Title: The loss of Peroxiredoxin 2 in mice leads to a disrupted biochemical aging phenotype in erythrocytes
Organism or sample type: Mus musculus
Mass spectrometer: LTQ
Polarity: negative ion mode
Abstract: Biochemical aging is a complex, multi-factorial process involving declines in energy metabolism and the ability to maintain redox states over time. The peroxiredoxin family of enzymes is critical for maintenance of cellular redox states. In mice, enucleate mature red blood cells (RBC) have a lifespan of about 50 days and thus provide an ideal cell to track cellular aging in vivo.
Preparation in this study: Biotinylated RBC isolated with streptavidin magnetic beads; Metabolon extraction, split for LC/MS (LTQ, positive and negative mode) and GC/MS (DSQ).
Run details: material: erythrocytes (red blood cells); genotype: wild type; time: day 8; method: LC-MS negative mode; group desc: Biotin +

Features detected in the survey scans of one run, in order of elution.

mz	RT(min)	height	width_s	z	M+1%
556.0	3.04	1.7e3	3	-	-
540.4	3.04	1.3e3	4	1	56
266.4	3.05	1.9e3	8	-	-
359.0	3.05	1.7e3	5	-	-
312.3	3.06	2.7e3	7	-	-
230.0	3.06	2.3e3	23	-	-
311.2	3.07	5.7e3	3	-	-
202.3	3.07	4.1e3	5	-	-
418.0	3.07	1.4e3	2	-	-
330.6	3.07	2.9e3	3	-	-
350.5	3.07	1.5e3	8	-	-
344.2	3.07	1.4e3	5	-	-
228.2	3.08	9.1e3	2	-	-
144.3	3.08	4.5e3	6	-	-
440.5	3.08	1.7e3	8	-	-
288.7	3.08	1.6e3	2	-	-
225.2	3.09	3.3e3	3	-	-
326.7	3.09	1.4e3	8	-	-
385.2	3.10	3.5e3	2	1	32
373.2	3.10	2.0e3	7	-	-
329.7	3.11	1.8e3	1	-	-
590.3	3.12	1.4e3	2	-	-
327.9	3.13	5.4e3	4	-	-
303.1	3.13	5.2e3	3	-	-
508.3	3.13	3.1e3	3	-	-
325.3	3.13	2.0e3	4	-	-
427.8	3.13	1.5e3	5	-	-
298.5	3.13	1.4e3	8	-	-
289.8	3.13	1.0e4	2	1	20
462.2	3.13	9.5e3	2	1	26
287.9	3.13	8.8e3	4	-	-
305.8	3.13	8.2e3	2	1	23
289.1	3.13	5.6e3	3	-	-
305.0	3.13	4.9e3	2	-	-
278.1	3.13	4.4e3	2	-	-
511.0	3.13	4.0e3	3	1	35
280.0	3.13	3.8e3	2	-	-
775.8	3.13	2.8e3	2	-	-
327.1	3.13	2.7e3	3	-	-
302.4	3.13	2.4e3	3	-	-
274.6	3.13	2.1e3	1	-	-
341.2	3.13	2.0e3	8	-	-
525.0	3.13	1.6e3	2	-	-
771.8	3.13	1.5e3	2	1	37
315.7	3.13	1.5e3	4	-	-
287.7	3.14	1.3e4	3	-	-
486.0	3.14	1.0e4	3	-	-
303.7	3.14	1.0e4	3	-	-
509.0	3.14	9.7e3	2	1	27
325.8	3.14	6.6e3	3	-	-
507.1	3.14	5.6e3	2	-	-
302.0	3.14	2.5e3	3	-	-
773.7	3.14	2.1e3	2	1	45
316.7	3.15	3.9e3	12	-	-
647.4	3.15	3.0e3	2	1	25
339.4	3.15	2.0e3	3	-	-
385.2	3.16	4.2e3	2	-	-
411.7	3.16	2.8e3	3	-	-
156.4	3.16	2.6e3	8	-	-
192.2	3.16	2.1e3	3	-	-
267.5	3.16	1.5e3	6	-	-
331.2	3.17	1.4e3	4	-	-
315.2	3.18	1.9e3	2	-	-
142.2	3.18	1.9e3	11	-	-
415.0	3.19	1.3e3	3	-	-
463.3	3.19	2.5e3	3	-	-
439.8	3.19	1.3e3	4	-	-
518.6	3.20	1.4e3	3	-	-
267.2	3.21	2.6e3	6	-	-
440.3	3.21	2.0e3	6	-	-
325.1	3.21	1.8e3	3	-	-
417.5	3.21	1.3e3	5	-	-
266.9	3.22	2.6e3	4	-	-
266.4	3.22	2.0e3	6	-	-
286.6	3.22	1.9e3	5	-	-
491.5	3.22	1.6e3	2	-	-
265.2	3.22	1.6e3	6	-	-
312.6	3.24	3.0e3	10	-	-
385.2	3.24	2.4e3	2	-	-
386.3	3.24	2.0e3	4	-	-
264.2	3.24	1.8e3	3	-	-
802.8	3.24	1.6e3	4	-	-
492.4	3.24	1.5e3	3	1	49
268.6	3.24	1.3e3	4	-	-
298.5	3.25	1.6e3	3	-	-
691.6	3.25	1.6e3	3	-	-
407.3	3.25	1.3e3	6	-	-
291.0	3.25	1.6e3	3	-	-
197.1	3.26	9.3e3	3	-	-
202.3	3.26	4.1e3	4	-	-
258.6	3.26	3.0e3	2	-	-
330.3	3.26	2.2e3	9	-	-
274.3	3.26	1.5e3	6	-	-
615.2	3.26	1.4e3	2	-	-
288.5	3.26	1.4e3	5	-	-
518.7	3.27	1.5e3	5	-	-
418.7	3.27	1.5e3	5	-	-
388.7	3.27	1.4e3	3	-	-
350.6	3.28	2.1e3	9	1	34
366.6	3.28	1.4e3	4	-	-
